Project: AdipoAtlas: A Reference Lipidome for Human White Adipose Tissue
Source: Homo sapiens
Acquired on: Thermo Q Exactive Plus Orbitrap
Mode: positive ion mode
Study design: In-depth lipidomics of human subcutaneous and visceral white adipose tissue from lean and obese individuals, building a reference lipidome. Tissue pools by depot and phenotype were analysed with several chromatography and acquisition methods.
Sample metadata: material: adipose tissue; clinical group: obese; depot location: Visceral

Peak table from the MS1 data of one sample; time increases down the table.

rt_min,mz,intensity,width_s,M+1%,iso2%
22.17,900.847,4.1e6,4,36,-
22.17,874.855,2.5e6,17,74,-
22.19,874.716,2.0e6,12,-,-
22.21,875.833,4.6e6,2,-,-
22.21,601.519,3.8e6,21,45,-
22.22,874.728,3.8e6,17,-,-
22.22,901.850,3.1e6,6,-,-
22.22,100.310,2.7e6,15,-,-
22.24,100.311,7.7e6,8,-,-
22.25,100.088,4.0e7,17,-,-
22.25,225.198,2.2e6,28,21,-
22.27,100.199,2.5e7,13,-,-
22.28,100.087,1.6e7,7,-,-
22.28,100.311,7.3e6,4,-,-
22.28,945.695,2.0e6,32,-,-
22.28,102.128,2.6e7,4,-,-
22.30,905.756,1.9e7,59,60,21
22.33,100.311,6.4e6,5,-,-
22.34,874.830,5.6e6,6,61,23
22.34,901.851,2.7e6,12,-,-
22.40,102.128,4.7e7,7,-,-
22.40,158.027,1.7e7,4,-,-
22.41,100.199,1.7e7,7,-,-
22.41,218.694,2.0e6,11,-,-
22.41,899.789,2.2e6,16,-,-
22.46,100.199,1.5e7,2,-,-
22.47,100.088,2.4e7,6,-,-
22.47,951.819,7.9e6,16,-,-
22.48,898.785,3.6e6,18,-,-
22.49,102.128,6.8e7,4,7,-
22.49,925.804,1.3e7,17,-,-
22.49,875.744,2.1e6,8,-,-
22.50,896.718,3.8e6,49,-,-
22.51,158.027,1.8e7,6,-,-
22.51,952.823,2.6e6,15,-,-
22.52,216.085,1.0e7,33,-,-
22.52,144.982,4.7e6,3,-,-
22.54,100.199,1.4e7,6,-,-
22.54,950.816,1.2e7,15,-,-
22.54,102.128,7.2e7,4,-,-
22.56,922.733,4.2e6,54,-,-
22.57,141.000,5.9e6,11,-,-
22.57,144.982,4.9e6,5,-,-
22.58,102.128,7.6e7,2,-,-
22.58,810.754,1.7e7,12,59,17
22.58,100.199,1.3e7,3,-,-
22.59,921.730,6.1e6,58,-,-
22.60,158.027,1.9e7,5,-,-
22.60,103.131,5.8e6,2,-,-
22.63,100.199,1.3e7,15,-,-
22.63,100.311,3.9e6,12,-,-
22.64,100.198,5.0e6,2,-,-
22.64,839.779,4.4e6,15,-,-
22.64,841.725,4.2e6,17,-,-
22.64,215.089,2.0e6,33,-,-
22.65,158.027,1.9e7,4,-,-
22.66,102.128,7.8e7,6,-,-
22.66,838.776,2.1e7,15,-,-
22.66,100.088,2.0e7,11,-,-
22.66,100.076,3.8e6,76,-,-
22.67,860.770,2.3e6,13,65,-
22.67,842.728,2.2e6,16,34,-
22.68,102.978,4.1e6,7,-,-
22.73,144.982,5.8e6,4,-,-
22.73,866.798,1.9e6,16,19,-
22.73,141.000,5.9e6,2,-,-
22.73,886.785,2.2e6,13,59,-
22.75,102.128,8.0e7,7,8,-
22.75,867.741,9.4e6,28,55,19
22.75,103.090,3.3e6,19,-,-
22.75,214.084,2.2e6,9,-,-
22.75,102.977,2.1e6,2,11,-
22.76,929.826,5.5e6,19,-,-
22.76,102.978,5.3e6,8,-,-
22.77,100.076,3.6e6,7,-,-
22.78,102.128,7.8e7,2,8,-
22.79,144.982,5.4e6,5,-,-
22.81,102.128,9.0e7,3,-,-
22.81,215.089,1.9e6,7,-,-
22.82,158.027,2.1e7,8,-,-
22.82,141.000,7.2e6,7,-,-
22.83,883.715,3.5e6,32,52,-
22.85,102.128,9.2e7,2,-,-
22.85,102.978,4.0e6,8,-,-
22.86,100.088,9.4e6,10,-,-
22.86,856.775,2.5e6,18,-,-
22.87,102.128,9.8e7,3,0,-
22.89,141.000,7.1e6,7,-,-
22.89,214.095,1.9e6,24,-,-
22.91,100.199,5.2e6,2,-,-
22.91,215.089,2.1e6,9,-,-
22.92,146.980,3.5e6,15,-,-
22.93,144.982,7.2e6,5,-,-
22.94,100.076,3.7e6,9,-,-
22.94,103.956,1.9e6,25,-,-
22.98,159.011,2.1e6,50,-,-
23.00,100.088,6.4e6,14,-,-
23.00,100.076,4.1e6,8,-,-
23.01,214.085,2.0e6,9,-,-
23.01,212.074,2.0e6,74,-,-
